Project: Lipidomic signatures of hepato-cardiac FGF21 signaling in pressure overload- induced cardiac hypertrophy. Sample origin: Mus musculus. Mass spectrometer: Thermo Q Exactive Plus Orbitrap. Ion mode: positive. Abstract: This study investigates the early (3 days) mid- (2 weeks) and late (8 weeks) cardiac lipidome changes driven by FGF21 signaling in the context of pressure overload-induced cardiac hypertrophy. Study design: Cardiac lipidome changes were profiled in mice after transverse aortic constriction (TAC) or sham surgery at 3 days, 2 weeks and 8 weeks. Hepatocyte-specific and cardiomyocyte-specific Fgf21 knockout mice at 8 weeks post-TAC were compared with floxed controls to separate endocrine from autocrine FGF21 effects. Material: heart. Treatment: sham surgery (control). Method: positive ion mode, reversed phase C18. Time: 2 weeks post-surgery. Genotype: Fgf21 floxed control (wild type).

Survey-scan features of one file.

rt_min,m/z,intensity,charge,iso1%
2.21,384.3834,1.0e5,-,-
2.22,450.3784,2.0e5,-,-
2.22,337.1668,8.7e4,-,-
2.25,433.2850,1.1e6,1,28
2.25,432.2779,2.0e5,-,-
2.25,228.1957,2.0e5,-,-
2.25,431.3848,1.6e5,-,-
2.26,520.4216,9.0e4,-,-
2.26,244.1906,8.4e4,-,-
2.27,510.4371,1.8e5,1,24
2.27,468.3453,8.5e4,-,-
2.29,406.3528,9.3e4,-,-
2.30,225.2091,2.0e5,-,-
2.30,517.3676,9.9e4,1,40
2.30,239.2248,9.2e4,-,-
2.31,430.3893,1.8e5,1,22
2.33,678.4703,8.0e4,1,44
2.35,211.1936,1.7e5,-,-
2.35,623.5731,1.6e5,1,42
2.35,466.4107,1.5e5,1,32
2.38,484.4366,1.4e5,1,30
2.39,695.5580,1.0e5,1,45
2.42,422.3843,1.1e5,-,-
2.43,452.3868,7.6e4,-,-
2.47,503.8586,9.1e4,2,48
2.48,885.3688,1.4e5,1,55
2.48,930.4274,1.2e5,1,64
2.48,902.3956,1.1e5,1,57
2.48,972.4740,8.1e4,1,61
2.49,328.3211,7.5e5,1,19
2.49,544.3925,1.4e5,1,30
2.49,558.4081,8.8e4,-,-
2.51,525.8720,1.7e5,2,72
2.52,335.1628,2.5e5,-,-
2.52,321.1476,2.2e5,-,-
2.52,369.3516,8.0e4,-,-
2.53,340.3937,1.1e5,1,25
2.55,695.5579,7.4e4,1,46
2.58,492.4264,1.3e5,1,30
2.58,450.3794,1.2e5,-,-
2.59,455.3348,2.9e5,1,23
2.59,478.4108,2.6e5,1,25
2.59,415.3421,1.5e5,1,23
2.59,310.3104,8.2e4,-,-
2.60,284.2947,2.2e5,1,17
2.60,574.3852,1.6e5,1,26
2.62,512.3954,8.7e4,-,-
2.63,454.4260,1.8e5,1,24
2.64,466.3683,7.4e5,1,36
2.64,195.1229,1.6e5,-,-
2.65,456.4050,1.3e6,1,28
2.65,578.4187,1.9e5,1,30
2.65,525.8722,8.5e4,2,94
2.70,628.1959,4.0e5,1,48
2.70,482.4207,2.3e5,1,31
2.70,656.2269,1.2e5,1,49
2.71,458.4724,3.5e5,1,34
2.75,598.4111,2.3e5,1,34
2.76,468.4416,2.2e5,1,28
2.76,335.1628,1.4e5,-,-
2.76,321.1476,1.1e5,-,-
2.77,778.5027,9.1e4,1,45
2.77,602.4344,7.5e4,-,-
2.88,458.4207,1.6e5,1,26
2.89,450.4309,9.5e5,1,29
2.89,195.1229,1.8e5,-,-
2.89,376.2327,1.2e5,-,-
2.89,618.4295,9.5e4,-,-
2.90,468.4416,1.5e5,-,-
2.90,511.2561,1.2e5,-,-
2.92,453.2539,3.3e5,1,24
2.92,261.2283,1.1e5,-,-
2.92,836.5449,1.1e5,-,-
2.92,792.5184,1.1e5,1,51
2.92,788.5446,1.0e5,-,-
2.94,359.3156,8.9e5,1,24
2.94,443.2684,7.8e5,1,23
2.94,769.6485,7.3e5,1,41
2.94,341.3049,7.1e5,1,22
2.94,746.5965,7.1e5,-,-
2.94,801.5772,6.5e5,1,46
2.94,770.5364,5.2e5,1,48
2.94,185.9835,4.3e5,-,-
2.94,838.5605,4.1e5,1,51
2.94,175.9546,3.9e5,-,-
2.94,742.6374,3.7e5,-,-
2.94,376.3422,3.5e5,-,-
2.94,427.2908,3.4e5,1,28
2.94,174.9568,2.7e5,-,-
2.94,184.9857,2.4e5,-,-
2.94,763.5667,2.3e5,-,-
2.94,437.1938,2.3e5,-,-
2.94,818.5673,2.2e5,-,-
2.94,229.2274,1.8e5,-,-
2.94,768.6519,1.5e5,-,-
2.94,785.5999,1.2e5,1,56
2.94,202.9736,1.2e5,-,-
2.94,201.9758,1.2e5,-,-
2.94,741.5830,1.1e5,-,-
2.94,790.5608,1.0e5,-,-
2.94,290.1597,9.9e4,-,-
2.94,754.5026,9.8e4,-,-
2.94,186.9810,9.2e4,-,-
2.94,880.5707,8.2e4,-,-
2.94,463.3375,8.1e4,-,-
2.94,382.3314,8.0e4,-,-
2.97,783.6642,5.9e5,1,43
2.97,195.1228,1.8e5,-,-
2.97,846.5662,1.5e5,1,51
2.97,782.6675,1.4e5,-,-
2.97,290.2685,1.1e5,-,-
2.99,844.5496,1.5e5,1,47
3.00,571.4298,7.9e4,-,-
3.04,436.3422,1.8e6,1,29
3.04,478.3893,1.5e6,1,32
3.04,450.3578,1.3e6,1,27
3.04,492.4049,1.1e6,1,33
3.04,413.2662,6.1e5,1,28
3.04,464.3736,3.2e5,1,28
3.04,549.4165,9.5e4,2,71
3.04,167.0340,7.6e4,-,-
3.04,435.3218,7.6e4,-,-
3.08,539.4426,1.1e5,-,-
3.08,527.4039,9.4e4,2,53
3.10,394.3680,3.1e5,1,27
3.12,371.3154,4.6e5,1,22
3.12,416.3733,2.2e5,1,24
3.12,430.3891,1.8e5,-,-
3.12,566.4182,1.1e5,1,29
3.12,538.4233,1.1e5,-,-
3.12,766.5022,9.0e4,1,42
3.12,505.3900,7.8e4,-,-
3.13,814.5597,8.1e4,1,43
3.14,484.3844,1.3e5,1,27
3.14,470.4194,1.2e5,1,31
3.15,494.3600,2.0e5,1,27
3.15,483.4148,8.4e4,-,-
3.16,195.1225,1.5e5,-,-
3.16,486.3553,1.3e5,1,28
3.16,489.8702,1.1e5,2,74
3.16,483.3759,7.5e4,-,-
3.18,667.4603,1.3e5,2,107
3.20,800.6455,1.3e5,-,-
3.23,638.3375,1.9e6,1,36
3.23,679.3640,1.3e6,1,36
3.23,694.3998,7.0e5,1,35
3.23,665.3484,6.6e5,-,-
3.23,643.2924,3.4e5,-,-
3.23,736.4101,2.5e5,-,-
3.23,736.4460,2.0e5,-,-
3.23,652.3526,1.5e5,-,-
3.23,858.5279,1.1e5,-,-
3.27,822.5652,3.3e5,1,52
3.27,693.5780,1.3e5,-,-
3.28,486.5034,4.7e5,1,35
3.29,458.4204,8.7e5,1,28
3.29,820.5492,3.4e5,1,49
3.29,195.1226,1.5e5,-,-
3.31,756.6199,2.1e5,-,-
3.31,844.6721,7.6e4,-,-
3.32,560.4233,2.2e5,-,-
3.32,411.3442,1.3e5,-,-
3.32,574.4389,1.2e5,-,-
3.32,526.4107,1.0e5,-,-
3.32,473.3177,9.8e4,-,-
3.32,834.5285,8.1e4,-,-
3.34,490.4254,3.1e5,1,30
3.34,651.6035,8.4e4,-,-
3.34,312.3256,8.1e4,-,-
3.34,667.4608,8.0e4,2,75
3.35,662.4101,1.4e5,-,-
3.35,676.4259,8.7e4,-,-
3.35,165.0910,7.6e4,-,-
3.36,759.5651,8.6e5,1,45
3.37,450.3940,9.8e4,-,-
3.38,780.5180,7.5e4,-,-
3.41,512.4678,8.1e4,-,-
3.42,576.4188,1.2e5,-,-
3.42,239.2247,1.1e5,-,-
3.43,712.5942,3.5e5,1,36
3.43,800.6466,1.1e5,1,50
3.44,546.4083,2.7e5,1,35
3.44,584.4530,1.6e5,1,32
3.44,560.4238,1.4e5,-,-
3.44,459.3029,9.3e4,-,-
3.44,504.3608,8.7e4,-,-
3.44,934.7198,7.8e4,1,50
3.47,368.4248,1.1e6,1,26
3.47,822.5651,6.3e5,1,56
3.47,458.4206,3.6e5,1,28
3.47,227.2060,9.0e4,-,-
3.48,820.5493,8.1e5,1,49
3.49,838.5598,3.6e5,1,48
3.51,502.3161,1.2e5,1,32
3.51,462.3060,8.5e4,-,-
3.51,749.5460,8.4e4,-,-
3.53,884.5438,1.7e6,1,58
3.53,889.4991,5.0e5,1,58
3.53,867.5174,3.2e5,1,54
3.53,912.5751,2.2e5,1,65
3.53,926.5907,1.7e5,-,-
3.53,968.6376,1.6e5,-,-
3.53,954.6221,1.6e5,1,49
3.53,911.4810,1.6e5,1,51
3.53,866.5912,1.1e5,1,53
3.53,849.5066,1.1e5,1,63
3.55,580.4339,1.1e6,1,32
3.55,702.2138,5.0e5,1,51
3.55,774.5647,2.1e5,1,47
3.55,759.5642,7.6e4,-,-
3.56,497.4674,1.7e6,1,31
3.56,410.3625,1.2e6,1,26
3.56,511.4832,7.8e5,1,35
3.56,455.4204,5.1e5,1,26
3.56,469.4362,3.5e5,-,-
3.56,606.4494,2.7e5,1,36
3.56,756.6194,1.6e5,-,-
3.56,154.1225,1.3e5,-,-
3.58,668.5674,5.2e5,1,36
3.59,484.4361,3.6e5,1,30
3.61,510.4520,1.1e5,-,-
3.61,705.5780,1.0e5,-,-
3.61,806.5339,9.0e4,1,59
3.62,772.5491,1.3e5,1,50
3.63,778.5024,1.6e5,1,45
3.63,195.1228,1.4e5,-,-
3.63,762.5072,1.0e5,1,49
3.63,464.3737,8.9e4,-,-
3.64,796.5493,1.1e5,1,54
3.66,798.5657,1.2e5,1,55
3.66,478.4259,1.1e5,1,33
3.70,860.5447,2.2e5,1,53
3.70,361.2735,1.5e5,-,-
3.71,338.3414,1.7e6,1,24
3.72,410.3182,3.6e5,1,30
3.72,712.5942,1.8e5,1,41
3.72,788.5235,8.8e4,1,55
3.74,624.5419,7.0e5,1,34
3.74,804.5185,1.3e5,1,38
3.74,468.3715,8.3e4,-,-
3.77,886.5602,2.3e5,1,60
3.77,387.2892,1.9e5,1,24
3.77,891.5157,8.8e4,-,-
3.77,848.5814,7.7e4,1,52
3.80,473.2650,1.9e5,1,31
3.80,806.5700,1.2e5,1,57
3.80,378.2482,1.0e5,-,-
3.80,784.5283,9.9e4,1,57
3.80,392.2640,8.9e4,-,-
3.80,804.5543,8.0e4,1,45
3.83,836.5445,1.5e6,1,49
3.83,337.2732,1.2e6,1,23
3.83,385.2737,1.1e6,1,26
3.83,841.4998,5.7e5,1,51
3.83,819.5182,3.3e5,1,38
3.83,864.5757,3.0e5,1,55
3.83,878.5913,2.1e5,1,59
3.83,863.4817,1.6e5,1,50
3.83,920.6382,1.5e5,1,62
3.83,801.5071,1.4e5,1,48
3.83,906.6224,1.3e5,1,56
3.83,360.2379,1.2e5,-,-
3.83,418.2797,1.1e5,-,-
3.83,597.4884,8.9e4,-,-
3.87,521.4318,1.8e5,1,32
3.87,511.4838,1.2e5,-,-
3.87,424.3785,1.0e5,-,-
3.87,808.5495,8.6e4,-,-
3.88,826.5390,1.5e6,1,51
3.88,665.5106,1.2e5,1,42
3.88,593.4894,8.0e4,-,-
3.91,668.5679,2.0e5,1,35
3.95,580.5156,8.1e5,1,34
4.01,211.1935,2.1e5,-,-
4.01,762.5077,9.8e4,1,42
4.04,962.7409,1.0e6,1,60
4.04,321.5848,4.2e5,3,62
4.04,812.5442,9.3e4,1,50
4.04,361.2733,9.0e4,-,-
4.06,838.5600,1.8e5,1,47
4.06,594.4497,1.6e5,1,34
4.07,385.2735,1.2e5,1,31
4.07,886.5598,8.9e4,1,64
4.08,784.4916,4.6e5,1,44
4.08,856.5128,1.9e5,1,54
4.08,387.2890,1.2e5,1,28
4.08,344.2944,7.9e4,-,-
4.10,612.1636,1.2e5,1,43
4.11,924.5599,8.8e4,1,47
4.12,336.2596,7.9e5,3,66
4.12,848.5806,1.0e5,1,54
4.12,647.5036,8.2e4,1,47
4.14,624.5411,1.9e5,1,36
4.14,801.5526,1.2e5,-,-
4.17,337.2730,8.6e5,1,23
4.17,793.4995,2.0e5,1,44
4.17,406.2796,1.0e5,-,-
4.17,424.3337,8.0e4,-,-
4.18,882.5285,4.0e5,1,53
4.18,788.5440,3.4e5,1,48
4.18,771.5178,1.1e5,1,43
4.18,766.4812,8.7e4,1,47
4.21,536.4890,7.1e5,1,30
4.21,225.2090,2.5e5,-,-
4.22,776.5811,8.2e4,1,46
4.25,802.5387,1.9e6,1,51
4.27,874.5360,2.3e5,1,54
4.27,824.5206,9.9e4,1,54
4.28,778.5386,8.9e5,1,48
4.28,496.4725,2.2e5,1,29
4.28,195.1227,1.4e5,-,-
4.28,796.5492,1.4e5,1,42
4.32,354.2998,1.9e6,2,46
4.32,707.5938,1.9e6,1,44
4.33,195.1225,1.3e5,-,-
4.35,1006.7661,1.5e6,1,63
4.35,336.2594,2.8e5,3,53
4.35,832.5125,2.0e5,1,45
4.35,608.4647,8.5e4,-,-
4.36,623.5032,2.7e5,1,45
4.36,900.5593,2.3e5,1,53
4.36,905.5146,1.2e5,1,44
4.36,597.4876,1.1e5,1,49
4.36,420.2955,7.5e4,-,-
4.39,850.5955,2.9e5,1,52
4.39,737.6034,2.5e5,1,52
4.39,369.3050,1.1e5,2,43
4.40,340.3204,4.3e5,1,24
4.40,752.5223,1.9e5,1,44
4.42,848.5792,3.5e5,1,56
4.42,866.5905,2.0e5,1,51
4.42,787.5956,1.9e5,1,43
4.42,836.5428,8.4e4,-,-
4.42,691.5381,8.1e4,-,-
4.44,580.5141,1.6e5,1,34
4.44,858.5275,1.0e5,-,-
4.44,766.5379,8.9e4,1,44
4.45,823.6049,1.1e6,1,48
4.45,412.3053,6.1e5,2,49
4.45,693.5409,3.6e5,1,40
4.45,424.4872,3.2e5,-,-
4.46,514.5343,5.5e5,1,36
4.46,195.1226,1.5e5,-,-
4.46,935.5130,1.1e5,1,59
4.47,850.5349,1.3e6,1,51
4.47,886.6063,2.6e5,1,51
4.47,776.2322,2.6e5,1,64
4.47,866.5094,9.7e4,1,65
4.49,760.4914,1.1e5,1,50
4.50,810.5076,8.8e5,1,50
4.50,599.5035,6.4e5,1,42
4.50,876.5594,4.3e5,1,47
4.50,618.4647,3.0e5,1,40
4.50,859.5323,2.1e5,1,44
4.50,632.4802,2.0e5,1,35
4.50,881.5147,1.7e5,1,43
4.50,832.4887,9.1e4,1,49
4.50,475.2970,8.0e4,-,-
4.50,576.4182,8.0e4,-,-
4.52,728.5227,3.3e5,1,44
4.54,522.4648,1.4e6,1,30
4.54,536.4804,9.3e5,1,32
4.54,435.3596,5.2e5,1,26
4.54,492.4622,5.0e5,1,31
4.54,480.4176,1.9e5,-,-
4.54,494.4332,1.8e5,-,-
4.56,838.5594,5.3e5,1,46
4.56,339.2888,3.5e5,1,24
4.56,385.2734,2.6e5,1,23
4.56,843.5150,1.2e5,1,57
4.57,710.4913,1.4e5,1,51
4.59,752.5381,2.9e5,1,48
4.59,723.4864,1.4e5,-,-
4.59,766.5540,1.4e5,1,52
4.59,724.5070,9.4e4,-,-
4.59,647.4227,7.5e4,-,-
4.60,717.5543,1.7e5,1,41
4.62,820.5496,1.1e5,1,48
4.62,823.5683,7.5e4,-,-
4.63,608.4653,1.0e6,1,34
4.63,806.5336,2.5e5,1,47
4.64,525.4992,7.5e5,1,33
4.64,438.3939,5.1e5,1,27
4.64,539.5148,3.6e5,1,34
4.64,483.4519,2.2e5,1,32
4.64,497.4675,1.4e5,-,-
4.66,195.1225,1.4e5,-,-
4.66,824.5804,8.1e4,1,47
4.69,933.6321,3.7e5,1,58
4.69,863.5548,3.3e5,1,46
4.69,796.5488,2.5e5,1,45
4.69,947.6478,2.3e5,1,56
4.69,647.5032,2.2e5,1,49
4.69,866.5693,1.5e5,1,62
4.69,846.5280,1.0e5,1,51
4.69,868.5102,9.1e4,1,56
4.70,512.4670,2.2e5,1,36
4.70,905.6004,2.0e5,1,54
4.70,891.5848,1.9e5,1,50
4.72,901.5566,8.1e5,1,34
